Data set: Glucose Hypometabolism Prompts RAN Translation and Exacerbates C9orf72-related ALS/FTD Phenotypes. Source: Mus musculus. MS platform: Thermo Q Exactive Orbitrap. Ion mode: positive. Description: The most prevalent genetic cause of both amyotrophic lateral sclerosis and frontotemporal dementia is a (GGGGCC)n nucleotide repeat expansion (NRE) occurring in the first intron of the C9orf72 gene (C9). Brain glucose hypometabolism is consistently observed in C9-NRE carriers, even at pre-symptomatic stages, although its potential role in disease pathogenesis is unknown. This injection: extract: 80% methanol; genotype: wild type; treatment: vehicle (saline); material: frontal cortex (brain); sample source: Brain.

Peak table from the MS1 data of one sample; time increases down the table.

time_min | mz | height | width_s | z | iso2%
13.60 | 119.081 | 2.1e4 | 70 | - | -
13.62 | 249.071 | 2.0e5 | 12 | 1 | -
13.62 | 655.168 | 2.6e4 | 11 | - | -
13.65 | 271.053 | 2.4e4 | 13 | - | -
13.67 | 163.140 | 4.0e4 | 31 | - | -
13.67 | 208.133 | 2.2e4 | 102 | - | -
13.69 | 509.153 | 3.2e4 | 17 | - | -
13.69 | 188.139 | 2.2e4 | 13 | - | -
13.71 | 142.948 | 1.5e5 | 83 | - | -
13.73 | 104.992 | 2.3e4 | 42 | - | -
13.76 | 300.891 | 3.0e4 | 48 | - | -
13.78 | 220.925 | 5.1e4 | 38 | - | -
13.78 | 164.930 | 4.6e4 | 44 | - | -
13.78 | 163.126 | 4.3e4 | 120 | - | -
13.78 | 163.127 | 3.7e4 | 22 | - | -
13.78 | 347.228 | 2.2e4 | 13 | - | -
13.80 | 230.124 | 7.5e4 | 31 | - | -
13.80 | 183.974 | 7.2e4 | 87 | - | -
13.82 | 127.050 | 4.7e4 | 363 | - | -
13.82 | 261.120 | 2.3e4 | 35 | - | -
13.85 | 189.134 | 2.6e5 | 18 | 1 | -
13.85 | 569.079 | 2.7e4 | 12 | - | -
13.85 | 828.589 | 2.5e4 | 17 | - | -
13.85 | 304.024 | 2.2e4 | 9 | - | -
13.85 | 306.075 | 2.2e4 | 39 | - | -
13.87 | 428.035 | 3.9e4 | 35 | - | -
13.87 | 334.034 | 2.1e4 | 14 | - | -
13.91 | 120.102 | 7.5e4 | 227 | - | -
13.91 | 827.920 | 2.2e4 | 16 | - | -
13.93 | 143.117 | 2.3e4 | 325 | - | -
13.95 | 590.088 | 9.9e4 | 13 | - | -
13.95 | 163.139 | 3.8e4 | 33 | - | -
13.95 | 117.074 | 2.4e4 | 15 | - | -
13.95 | 186.148 | 2.1e4 | 52 | - | -
13.97 | 203.150 | 7.4e4 | 25 | - | -
13.97 | 447.037 | 6.6e4 | 16 | - | -
13.97 | 542.127 | 4.8e4 | 10 | - | -
13.97 | 654.058 | 3.6e4 | 14 | - | -
13.97 | 154.049 | 2.6e4 | 283 | - | -
13.97 | 193.133 | 2.4e4 | 87 | - | -
13.97 | 163.086 | 2.3e4 | 49 | - | -
13.99 | 363.150 | 2.0e5 | 16 | - | -
13.99 | 349.060 | 1.7e5 | 18 | 1 | -
13.99 | 115.086 | 1.3e5 | 57 | - | -
13.99 | 172.169 | 6.8e4 | 363 | - | -
13.99 | 155.117 | 6.6e4 | 293 | - | -
13.99 | 621.443 | 4.8e4 | 12 | - | -
13.99 | 308.105 | 4.7e4 | 15 | - | -
13.99 | 714.724 | 4.7e4 | 9 | - | -
13.99 | 153.065 | 4.7e4 | 313 | - | -
13.99 | 329.004 | 3.9e4 | 349 | - | -
13.99 | 70.240 | 3.6e4 | 7 | - | -
13.99 | 323.127 | 3.4e4 | 10 | - | -
13.99 | 259.092 | 3.2e4 | 13 | - | -
13.99 | 134.100 | 2.8e4 | 18 | - | -
13.99 | 111.091 | 2.6e4 | 329 | - | -
13.99 | 133.076 | 2.3e4 | 57 | - | -
13.99 | 365.035 | 2.2e4 | 14 | - | -
13.99 | 232.169 | 2.1e4 | 119 | - | -
13.99 | 173.164 | 2.1e4 | 40 | - | -
14.02 | 70.128 | 2.4e5 | 6 | - | -
14.02 | 305.078 | 1.3e5 | 12 | - | -
14.02 | 305.082 | 1.2e5 | 14 | - | -
14.02 | 366.150 | 9.9e4 | 16 | - | -
14.02 | 70.127 | 9.8e4 | 11 | - | -
14.02 | 400.243 | 8.8e4 | 23 | - | -
14.02 | 612.179 | 7.4e4 | 14 | - | -
14.02 | 383.216 | 4.4e4 | 35 | - | -
14.02 | 136.039 | 3.7e4 | 15 | - | -
14.02 | 371.043 | 2.9e4 | 20 | - | -
14.02 | 195.076 | 2.9e4 | 11 | - | -
14.02 | 143.126 | 2.6e4 | 317 | - | -
14.02 | 776.211 | 2.5e4 | 16 | - | -
14.02 | 148.054 | 2.5e4 | 10 | - | -
14.02 | 330.086 | 2.4e4 | 9 | - | -
14.04 | 158.044 | 1.3e5 | 12 | - | -
14.04 | 452.149 | 7.1e4 | 16 | - | -
14.04 | 187.180 | 3.0e4 | 328 | - | -
14.04 | 234.133 | 2.4e4 | 315 | - | -
14.06 | 538.166 | 3.9e5 | 18 | - | -
14.06 | 609.186 | 3.2e5 | 10 | 1 | -
14.06 | 475.202 | 2.4e5 | 12 | 1 | -
14.06 | 626.213 | 2.1e5 | 9 | 1 | -
14.06 | 647.142 | 1.6e5 | 11 | 1 | -
14.06 | 269.076 | 9.2e4 | 12 | - | -
14.06 | 241.081 | 8.9e4 | 11 | - | -
14.06 | 653.151 | 8.4e4 | 9 | - | -
14.06 | 89.059 | 7.4e4 | 356 | - | -
14.06 | 378.186 | 7.3e4 | 18 | - | -
14.06 | 70.240 | 6.4e4 | 7 | - | -
14.06 | 516.184 | 5.7e4 | 15 | - | -
14.06 | 250.050 | 5.0e4 | 28 | - | -
14.06 | 76.273 | 4.4e4 | 12 | - | -
14.06 | 88.039 | 3.9e4 | 12 | - | -
14.06 | 364.153 | 3.3e4 | 11 | - | -
14.06 | 437.186 | 3.1e4 | 11 | - | -
14.06 | 378.150 | 2.9e4 | 15 | - | -
14.06 | 383.074 | 2.5e4 | 11 | - | -
14.06 | 244.190 | 2.3e4 | 315 | - | -
14.06 | 225.123 | 2.2e4 | 49 | - | -
14.06 | 581.191 | 2.2e4 | 7 | - | -
14.06 | 240.142 | 2.1e4 | 150 | - | -
14.06 | 236.072 | 2.1e4 | 14 | - | -
14.06 | 365.206 | 2.1e4 | 20 | - | -
14.08 | 322.123 | 2.5e5 | 12 | - | -
14.08 | 194.084 | 2.3e5 | 28 | - | -
14.08 | 775.209 | 7.7e4 | 21 | - | -
14.08 | 667.081 | 6.3e4 | 16 | - | -
14.08 | 350.155 | 4.3e4 | 19 | - | -
14.08 | 422.175 | 3.7e4 | 10 | - | -
14.08 | 247.177 | 3.5e4 | 14 | - | -
14.08 | 392.164 | 2.4e4 | 14 | - | -
14.08 | 401.246 | 2.3e4 | 15 | - | -
14.08 | 232.117 | 2.1e4 | 102 | - | -
14.10 | 779.700 | 5.6e4 | 5 | - | -
14.10 | 389.075 | 3.8e4 | 12 | - | -
14.10 | 256.164 | 3.2e4 | 35 | - | -
14.10 | 313.175 | 2.9e4 | 53 | - | -
14.10 | 173.128 | 2.8e4 | 42 | - | -
14.10 | 147.055 | 2.7e4 | 210 | - | -
14.10 | 200.164 | 2.2e4 | 275 | - | -
14.12 | 451.166 | 8.2e4 | 19 | - | -
14.12 | 539.169 | 7.7e4 | 18 | - | -
14.12 | 228.195 | 6.8e4 | 281 | - | -
14.12 | 418.155 | 3.4e4 | 16 | - | -
14.12 | 659.107 | 3.3e4 | 8 | - | -
14.12 | 827.919 | 3.0e4 | 15 | - | -
14.12 | 235.117 | 2.7e4 | 27 | - | -
14.12 | 230.230 | 2.7e4 | 320 | - | -
14.12 | 681.089 | 2.7e4 | 6 | - | -
14.12 | 215.094 | 2.5e4 | 45 | - | -
14.12 | 115.050 | 2.1e4 | 210 | - | -
14.14 | 245.076 | 9.2e4 | 18 | - | -
14.14 | 388.108 | 6.1e4 | 13 | - | -
14.14 | 241.154 | 5.6e4 | 335 | - | -
14.14 | 212.105 | 4.5e4 | 13 | - | -
14.14 | 567.176 | 4.3e4 | 11 | - | -
14.14 | 161.119 | 3.8e4 | 15 | - | -
14.14 | 195.087 | 2.6e4 | 46 | - | -
14.14 | 210.169 | 2.5e4 | 99 | - | -
14.14 | 119.081 | 2.5e4 | 207 | - | -
14.14 | 157.060 | 2.2e4 | 31 | - | -
14.16 | 372.044 | 2.3e5 | 13 | - | -
14.16 | 123.594 | 3.7e4 | 20 | - | -
14.16 | 320.108 | 3.6e4 | 11 | - | -
14.16 | 257.099 | 3.2e4 | 68 | - | -
14.16 | 212.080 | 2.6e4 | 9 | - | -
14.18 | 376.999 | 8.7e4 | 14 | - | -
14.18 | 131.081 | 8.7e4 | 352 | - | -
14.18 | 161.134 | 5.0e4 | 15 | - | -
14.18 | 714.642 | 4.3e4 | 13 | - | -
14.18 | 260.171 | 3.4e4 | 17 | - | -
14.20 | 285.068 | 2.7e4 | 11 | - | -
14.20 | 186.112 | 2.2e4 | 322 | - | -
14.20 | 146.117 | 2.1e4 | 202 | - | -
14.22 | 372.215 | 4.4e4 | 19 | - | -
14.25 | 72.081 | 8.4e4 | 26 | - | -
14.25 | 183.110 | 5.9e4 | 16 | - | -
14.25 | 218.149 | 5.4e4 | 19 | - | -
14.25 | 779.518 | 3.5e4 | 15 | - | -
14.25 | 828.422 | 3.1e4 | 15 | - | -
14.25 | 179.127 | 2.1e4 | 257 | - | -
14.27 | 291.081 | 1.0e5 | 12 | - | -
14.29 | 172.096 | 3.5e4 | 236 | - | -
14.29 | 271.053 | 2.5e4 | 9 | - | -
14.31 | 249.071 | 1.7e5 | 13 | 1 | -
14.31 | 162.125 | 9.4e4 | 16 | - | -
14.31 | 158.117 | 8.8e4 | 371 | - | -
14.31 | 313.063 | 5.7e4 | 13 | - | -
14.31 | 161.137 | 2.7e4 | 10 | - | -
14.31 | 96.063 | 2.2e4 | 312 | - | -
14.33 | 308.019 | 6.3e4 | 13 | - | -
14.33 | 779.608 | 3.5e4 | 23 | - | -
14.33 | 188.128 | 2.7e4 | 324 | - | -
14.33 | 147.983 | 2.1e4 | 81 | - | -
14.36 | 714.976 | 2.6e4 | 17 | - | -
14.40 | 466.012 | 9.9e4 | 17 | - | -
14.40 | 212.148 | 4.6e4 | 80 | - | -
14.40 | 156.102 | 3.9e4 | 359 | - | -
14.40 | 714.808 | 3.8e4 | 27 | - | -
14.40 | 152.056 | 3.4e4 | 30 | - | -
14.40 | 141.091 | 2.1e4 | 206 | - | -
14.42 | 193.143 | 5.3e4 | 106 | - | -
14.42 | 714.892 | 2.5e4 | 7 | - | -
14.44 | 606.082 | 2.1e5 | 14 | 1 | -
14.44 | 714.557 | 6.8e4 | 18 | - | -
14.44 | 163.139 | 3.5e4 | 49 | - | -
14.44 | 628.064 | 3.0e4 | 14 | - | -
14.44 | 621.317 | 2.5e4 | 22 | - | -
14.44 | 262.050 | 2.2e4 | 15 | - | -
14.46 | 165.113 | 4.4e4 | 314 | - | -
14.46 | 212.105 | 3.1e4 | 15 | - | -
14.46 | 259.020 | 3.0e4 | 15 | - | -
14.46 | 294.057 | 2.7e4 | 15 | - | -
14.46 | 519.177 | 2.6e4 | 19 | - | -
14.49 | 183.965 | 7.6e4 | 12 | - | -
14.49 | 125.107 | 4.5e4 | 373 | - | -
14.49 | 277.031 | 4.0e4 | 20 | - | -
14.49 | 355.056 | 3.8e4 | 13 | - | -
14.49 | 262.887 | 2.6e4 | 7 | - | -
